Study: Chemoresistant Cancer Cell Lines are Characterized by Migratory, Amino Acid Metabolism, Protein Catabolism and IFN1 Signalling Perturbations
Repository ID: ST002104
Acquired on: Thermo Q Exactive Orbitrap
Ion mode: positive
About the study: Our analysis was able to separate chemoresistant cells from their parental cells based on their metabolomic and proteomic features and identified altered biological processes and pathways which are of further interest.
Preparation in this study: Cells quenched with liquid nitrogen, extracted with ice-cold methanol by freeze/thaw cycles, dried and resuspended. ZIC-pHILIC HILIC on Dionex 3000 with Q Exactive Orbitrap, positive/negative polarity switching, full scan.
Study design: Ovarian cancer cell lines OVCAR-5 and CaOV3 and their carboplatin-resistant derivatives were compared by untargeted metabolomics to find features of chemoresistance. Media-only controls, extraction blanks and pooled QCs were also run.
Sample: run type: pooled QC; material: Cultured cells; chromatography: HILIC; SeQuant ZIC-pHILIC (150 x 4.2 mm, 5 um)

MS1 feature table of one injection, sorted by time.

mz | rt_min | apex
145.0472 | 31.10 | 9.1e5
144.9657 | 31.12 | 2.7e6
146.9999 | 31.12 | 2.5e6
235.9220 | 31.12 | 1.3e6
226.9125 | 31.12 | 7.8e5
233.9240 | 31.19 | 1.0e6
144.9570 | 31.21 | 8.9e5
145.8710 | 31.24 | 1.6e6
144.1017 | 31.24 | 1.5e6
146.0814 | 31.24 | 9.0e5
418.7769 | 31.24 | 8.5e5
145.0012 | 31.30 | 2.8e6
235.9220 | 31.33 | 1.4e6
144.9665 | 31.37 | 2.3e6
144.9626 | 31.42 | 3.3e6
146.9601 | 31.42 | 1.5e6
335.8089 | 31.42 | 8.5e5
233.9392 | 31.47 | 9.5e5
145.0039 | 31.54 | 3.3e6
147.0028 | 31.54 | 1.6e6
146.9610 | 31.54 | 1.0e6
146.9643 | 31.57 | 8.2e5
145.0008 | 31.59 | 3.0e6
146.9574 | 31.62 | 9.3e5
233.9240 | 31.65 | 9.0e5
145.0009 | 31.69 | 3.2e6
146.9920 | 31.69 | 3.1e6
146.9994 | 31.69 | 1.4e6
